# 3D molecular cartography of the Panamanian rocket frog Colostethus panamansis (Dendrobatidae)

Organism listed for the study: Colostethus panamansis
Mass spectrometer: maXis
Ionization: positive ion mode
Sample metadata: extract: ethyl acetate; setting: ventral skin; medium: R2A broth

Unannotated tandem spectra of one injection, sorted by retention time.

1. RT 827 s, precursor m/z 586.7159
[117.0907   146 / 131.0723   175 / 133.0854   846 / 144.0753   514 / 166.0882   150 / 177.1093   549 / 188.1059   225 / 232.1298   205 / 289.1624   193 / 333.1830   135 / 375.1952   177 / 377.2133   305 / 421.2422   294 / 441.3197   177 / 582.9066   312 / 583.3986   999 / 583.9039   899 / 584.4142   265]

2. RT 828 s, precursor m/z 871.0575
[117.0914   42 / 133.0847   214 / 166.0899   44 / 175.0911   37 / 177.1117   177 / 188.1042   85 / 210.1152   43 / 221.1349   46 / 232.1265   56 / 283.1751   35 / 327.1998   35 / 344.2552   55 / 357.3312   39 / 860.0649   35 / 868.0870   116 / 868.5776   268 / 869.0789   120 / 871.0540   999]

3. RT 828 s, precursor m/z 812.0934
[115.1128   334 / 117.0909   98 / 173.1520   999 / 174.1546   102 / 175.1354   234 / 185.1338   239 / 214.1554   218 / 231.1947   551 / 232.1996   153 / 233.1734   209 / 243.1774   165 / 291.2177   190 / 347.2730   95 / 371.2384   94 / 405.3212   80 / 782.4840   131 / 809.5911   131 / 812.0961   153]

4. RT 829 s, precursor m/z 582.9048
[115.1117   41 / 117.0901   25 / 133.0849   78 / 173.1535   78 / 177.1130   38 / 210.1116   22 / 214.1524   18 / 221.1364   22 / 231.1943   18 / 232.1959   18 / 283.1737   20 / 313.1928   15 / 371.2412   17 / 377.2144   26 / 429.2817   39 / 487.3276   25 / 543.3885   17 / 582.9052   999]

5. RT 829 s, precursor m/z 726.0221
[108.0880   242 / 117.0908   615 / 157.1032   542 / 157.1216   308 / 175.1328   999 / 186.1246   582 / 233.1763   676 / 244.1675   297 / 251.1833   230 / 291.2179   402 / 313.1969   341 / 447.2911   569 / 505.3364   482 / 563.3777   865 / 564.3856   266 / 621.4069   437 / 622.4274   247 / 679.4677   313]

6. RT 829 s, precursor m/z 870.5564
[117.0940   28 / 133.0841   63 / 159.0937   24 / 166.0882   48 / 177.1098   56 / 188.1023   30 / 199.0980   24 / 210.1174   69 / 232.1300   95 / 283.1777   30 / 313.3140   30 / 344.2547   30 / 377.2160   38 / 859.5501   26 / 860.5617   32 / 868.0735   127 / 868.5811   114 / 870.5532   999]

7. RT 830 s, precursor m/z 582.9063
[115.1107   45 / 133.0850   43 / 173.1514   78 / 174.1561   18 / 177.1123   23 / 188.1007   19 / 193.0855   16 / 221.1419   22 / 231.1962   16 / 254.1492   14 / 283.1789   21 / 327.1965   16 / 369.2586   32 / 387.2749   14 / 388.2800   14 / 429.2737   20 / 485.3369   16 / 582.9035   999]

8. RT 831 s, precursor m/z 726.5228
[115.0737   391 / 157.1204   299 / 175.1313   937 / 186.1234   560 / 233.1792   550 / 291.2131   487 / 313.1989   416 / 389.2482   757 / 407.2961   241 / 447.2905   999 / 448.3043   271 / 505.3346   654 / 563.3668   502 / 621.4061   410 / 679.4550   541 / 719.4822   293 / 723.4625   319 / 724.5111   245]

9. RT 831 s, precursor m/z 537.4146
[121.0593   38 / 123.0400   27 / 146.1071   24 / 155.0325   23 / 197.1229   30 / 221.0714   24 / 233.1976   25 / 251.0880   27 / 255.1530   77 / 256.1595   26 / 270.1437   24 / 282.2674   26 / 283.2711   23 / 285.0310   25 / 295.2646   24 / 383.1645   23 / 481.2409   27 / 537.4101   999]

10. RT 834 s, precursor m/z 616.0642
[133.0859   999 / 144.0744   732 / 166.0916   258 / 177.1112   912 / 188.1043   511 / 210.1174   388 / 221.1405   218 / 283.1743   276 / 311.2924   307 / 333.1852   558 / 375.1947   253 / 377.2166   444 / 421.2345   292 / 422.2462   259 / 437.2357   271 / 499.3601   216 / 613.3463   406 / 613.4168   604]

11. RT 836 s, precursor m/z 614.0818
[102.0625   205 / 133.0880   999 / 144.0744   197 / 166.0913   168 / 177.1109   759 / 188.0977   334 / 210.1207   170 / 309.1965   203 / 333.1890   307 / 357.3402   176 / 377.2125   429 / 378.2184   173 / 419.2361   171 / 421.2348   233 / 443.3145   180 / 611.3168   299 / 611.4303   339 / 612.4219   167]

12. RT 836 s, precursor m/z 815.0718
[115.1099   96 / 117.0894   62 / 173.1533   422 / 174.1571   128 / 185.1336   92 / 214.1553   134 / 231.1952   116 / 338.1093   40 / 365.1401   43 / 371.2400   78 / 373.2476   40 / 659.4733   54 / 782.5016   41 / 808.2247   40 / 812.0887   106 / 812.5743   163 / 813.1036   100 / 815.0735   999]

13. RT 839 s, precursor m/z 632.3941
[133.0860   192 / 166.0911   84 / 175.0990   59 / 177.1160   143 / 210.1154   90 / 254.1437   88 / 283.1730   131 / 289.1688   51 / 311.2922   63 / 327.2002   55 / 375.1945   77 / 377.2169   184 / 421.2437   106 / 457.3006   49 / 613.3600   54 / 629.1071   59 / 629.4576   125 / 632.3904   999]

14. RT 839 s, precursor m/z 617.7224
[133.0854   181 / 144.0755   126 / 166.0840   86 / 177.1116   355 / 188.1003   91 / 283.1753   94 / 289.1616   107 / 309.1826   85 / 311.2992   84 / 333.1850   124 / 377.2144   247 / 419.2211   134 / 421.2455   105 / 457.3092   92 / 503.2966   105 / 615.4658   281 / 615.5815   626 / 617.7184   999]

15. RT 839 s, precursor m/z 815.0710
[173.1516   101 / 185.1313   86 / 192.0757   33 / 214.1604   72 / 231.1926   61 / 243.1762   36 / 249.1995   33 / 258.1621   38 / 290.2361   44 / 429.2838   51 / 475.3781   31 / 747.5284   37 / 804.0704   39 / 812.0933   42 / 812.5791   141 / 812.9682   46 / 813.5696   39 / 815.0692   999]

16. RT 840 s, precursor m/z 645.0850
[133.0856   546 / 144.0803   320 / 177.1117   927 / 178.1135   564 / 188.1023   745 / 210.1147   270 / 221.1380   349 / 251.0281   266 / 276.1585   269 / 283.1742   463 / 311.2980   999 / 333.1851   442 / 337.1160   381 / 371.2271   277 / 377.2167   453 / 569.3216   256 / 642.4304   377 / 643.4601   657]

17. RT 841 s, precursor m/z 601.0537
[133.0892   908 / 134.0912   321 / 144.0746   506 / 166.0900   479 / 175.0917   280 / 188.1039   524 / 210.1130   419 / 216.9257   630 / 221.1363   576 / 265.1710   435 / 283.1672   497 / 317.1685   290 / 322.2381   319 / 337.1085   999 / 377.2169   379 / 597.4650   352 / 598.4498   487 / 599.4499   584]

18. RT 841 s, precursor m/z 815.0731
[115.1136   74 / 166.0822   33 / 173.1531   195 / 214.1574   53 / 221.1398   35 / 231.1906   71 / 243.1815   73 / 330.7450   35 / 337.0962   42 / 365.1364   34 / 369.2632   38 / 423.1228   36 / 582.4001   30 / 811.6348   44 / 812.0831   49 / 812.5651   88 / 813.0128   51 / 815.0714   999]

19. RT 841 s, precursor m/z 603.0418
[117.0935   122 / 166.0916   160 / 166.1258   113 / 173.1511   136 / 177.1109   122 / 207.1357   171 / 239.1539   129 / 289.1721   146 / 327.2078   106 / 337.0990   105 / 365.1299   103 / 377.2231   134 / 463.2448   101 / 569.3274   190 / 601.4174   150 / 601.4620   362 / 601.5206   113 / 603.0430   999]

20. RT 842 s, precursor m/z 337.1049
[132.9863   73 / 147.0015   45 / 178.0881   49 / 190.1257   65 / 195.0904   60 / 196.1051   45 / 209.0843   47 / 233.1109   52 / 245.1730   54 / 249.1068   52 / 276.1506   51 / 277.1507   57 / 291.2124   52 / 293.1831   59 / 319.1114   55 / 335.1497   78 / 335.3393   130 / 337.1054   999]

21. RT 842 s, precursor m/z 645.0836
[133.0847   841 / 144.0787   606 / 166.0907   728 / 175.0907   288 / 177.1104   693 / 188.1008   999 / 210.1155   446 / 221.1364   601 / 232.1313   458 / 283.1741   288 / 311.2945   420 / 312.2990   272 / 333.1954   501 / 377.2178   750 / 419.2255   333 / 421.2395   334 / 613.3353   283 / 643.4750   468]

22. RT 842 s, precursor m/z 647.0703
[133.0862   83 / 166.0919   88 / 177.1133   64 / 188.1024   128 / 210.1174   39 / 221.1406   50 / 254.1423   73 / 311.2991   39 / 333.1856   80 / 337.1017   163 / 375.1983   92 / 377.2144   94 / 421.2390   48 / 441.3186   40 / 611.4193   46 / 645.4581   42 / 645.4987   82 / 647.0703   999]

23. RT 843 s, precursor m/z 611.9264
[117.0912   18 / 133.0846   38 / 166.0930   18 / 173.1533   58 / 177.1084   21 / 214.1546   32 / 219.1261   24 / 221.1424   24 / 226.9528   20 / 231.1858   20 / 232.1268   14 / 333.1874   15 / 337.1080   29 / 365.1345   17 / 371.2444   19 / 377.2090   19 / 485.3608   15 / 611.9254   999]

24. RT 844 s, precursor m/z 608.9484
[115.1126   458 / 147.0050   235 / 173.1526   999 / 173.1949   228 / 216.9232   244 / 226.9495   549 / 231.1901   311 / 233.1761   388 / 269.1447   215 / 311.2247   238 / 337.1073   216 / 369.2669   224 / 490.3334   250 / 543.3804   335 / 588.0345   420 / 588.3688   307 / 606.4084   367 / 606.8926   395]

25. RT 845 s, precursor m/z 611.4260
[115.1136   10 / 158.9634   7 / 173.1536   30 / 177.1115   9 / 216.9207   10 / 226.9503   8 / 231.1937   7 / 371.2367   6 / 429.2786   7 / 588.0295   5 / 588.3676   8 / 588.6965   7 / 611.4234   999]

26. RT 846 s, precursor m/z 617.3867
[133.0870   100 / 144.0772   55 / 158.9653   43 / 166.0903   44 / 177.1139   52 / 188.1026   64 / 210.1189   47 / 216.9203   154 / 218.9181   57 / 226.9515   113 / 232.1313   41 / 377.2139   90 / 421.2350   42 / 489.3248   43 / 525.2917   46 / 615.4407   123 / 615.5776   227 / 617.3827   999]

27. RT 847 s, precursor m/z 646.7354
[133.0862   67 / 144.0767   60 / 166.0887   75 / 177.1127   39 / 188.1034   86 / 210.1144   48 / 221.1340   24 / 232.1288   33 / 311.2946   25 / 333.1872   39 / 377.2110   55 / 421.2450   27 / 602.7044   31 / 603.3760   26 / 611.4228   146 / 611.9271   105 / 612.4308   57 / 646.7333   999]

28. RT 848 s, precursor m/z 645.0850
[133.0849   277 / 144.0765   433 / 166.0916   454 / 177.1108   407 / 188.1026   263 / 210.1155   269 / 221.1371   277 / 232.1314   332 / 254.1428   173 / 311.2985   235 / 333.1891   163 / 377.2129   220 / 421.2422   217 / 611.4215   999 / 611.9250   759 / 612.4235   323 / 612.9338   179 / 641.4182   184]

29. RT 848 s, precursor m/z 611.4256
[173.1555   13 / 216.9220   9 / 588.0266   14 / 588.3675   9 / 588.6963   6 / 611.4230   999]

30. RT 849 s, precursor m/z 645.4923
[133.0877   9 / 377.2120   6 / 603.0429   6 / 611.4225   35 / 611.9282   20 / 612.4292   9 / 645.4901   999]
